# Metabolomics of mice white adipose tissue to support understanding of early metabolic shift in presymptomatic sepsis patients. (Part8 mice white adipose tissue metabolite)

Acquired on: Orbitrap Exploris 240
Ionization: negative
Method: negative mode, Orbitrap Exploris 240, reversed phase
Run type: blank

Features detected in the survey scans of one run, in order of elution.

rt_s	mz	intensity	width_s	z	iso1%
587	175.962	6.0e4	62	-	-
587	554.772	2.9e4	9	-	-
587	482.811	2.8e4	10	-	-
587	562.777	2.7e4	11	-	-
587	219.951	1.1e5	12	-	-
587	608.735	4.2e4	14	-	-
587	530.793	3.8e4	5	-	-
587	131.944	3.7e4	18	-	-
587	171.947	3.6e4	5	-	-
587	260.902	3.2e4	5	-	-
587	256.921	3.1e4	13	-	-
588	678.796	3.5e4	9	-	-
588	616.768	3.5e4	15	-	-
588	437.814	3.3e4	9	-	-
588	305.870	3.0e4	12	-	-
589	191.932	5.7e4	20	-	-
589	209.919	4.3e4	4	-	-
589	160.893	4.2e4	91	-	-
589	146.884	3.7e4	14	-	-
589	579.809	3.6e4	4	-	-
589	679.704	3.1e4	5	-	-
589	138.899	3.0e4	7	-	-
589	244.884	2.6e4	8	-	-
589	790.696	4.2e4	16	-	-
589	398.887	4.1e4	9	-	-
589	147.942	3.8e4	24	-	-
589	118.993	3.8e4	45	-	-
589	199.851	2.6e4	9	-	-
590	212.921	5.5e4	54	-	-
590	518.831	4.3e4	10	-	-
590	384.935	4.3e4	64	-	-
590	261.881	3.1e4	3	-	-
590	204.974	2.6e4	13	-	-
591	673.742	4.4e4	71	-	-
591	308.864	4.2e4	31	-	-
591	756.740	3.8e4	32	-	-
591	136.906	3.6e4	24	-	-
591	321.872	3.5e4	22	-	-
591	251.915	3.4e4	30	-	-
591	426.103	3.2e4	5	-	-
591	89.941	3.8e4	10	-	-
591	365.884	3.3e4	14	-	-
591	483.792	3.2e4	6	-	-
591	404.954	3.1e4	9	-	-
591	177.952	3.0e4	32	-	-
591	262.858	2.9e4	8	-	-
591	156.895	2.9e4	11	-	-
592	622.707	6.2e4	113	-	-
592	738.767	4.6e4	51	-	-
592	464.803	4.1e4	130	-	-
592	166.994	2.9e4	12	-	-
593	218.952	4.6e4	48	-	-
593	362.941	4.5e4	72	-	-
593	238.858	3.4e4	10	-	-
593	236.920	2.9e4	20	-	-
593	271.874	4.1e4	12	-	-
593	507.876	2.9e4	17	-	-
594	690.751	4.1e4	8	-	-
594	318.798	3.7e4	55	-	-
594	407.879	3.3e4	12	-	-
594	100.953	3.1e4	24	-	-
594	187.873	2.7e4	9	-	-
595	102.934	8.2e4	3	-	-
595	480.811	4.3e4	76	-	-
595	556.720	4.3e4	11	-	-
595	228.897	3.2e4	9	-	-
595	617.768	3.1e4	9	-	-
595	747.692	5.3e4	19	-	-
595	468.816	5.3e4	24	-	-
595	288.937	4.8e4	6	-	-
595	325.907	4.6e4	31	-	-
595	597.790	3.6e4	23	-	-
595	208.977	3.5e4	18	-	-
595	261.881	2.9e4	5	-	-
595	666.765	2.5e4	6	-	-
596	353.849	6.0e4	29	-	-
596	263.866	3.7e4	7	-	-
596	306.859	3.4e4	10	-	-
596	463.890	3.2e4	4	-	-
597	488.779	3.6e4	7	-	-
597	748.724	3.4e4	7	-	-
597	117.000	3.1e4	9	-	-
597	394.818	2.6e4	3	-	-
597	256.867	4.0e4	7	-	-
597	126.905	2.7e4	5	-	-
598	219.951	1.1e5	17	-	-
598	159.887	3.2e4	7	-	-
599	248.922	3.7e4	37	-	-
599	405.192	3.5e4	3	-	-
599	276.896	3.2e4	15	-	-
599	576.863	3.0e4	14	-	-
599	378.845	2.6e4	5	-	-
599	372.900	4.5e4	11	-	-
599	600.006	3.4e4	3	-	-
599	342.825	3.3e4	12	-	-
600	619.016	4.3e4	3	-	-
600	181.907	3.9e4	28	-	-
600	604.044	3.5e4	3	-	-
600	522.776	3.3e4	18	-	-
600	466.796	2.6e4	9	-	-
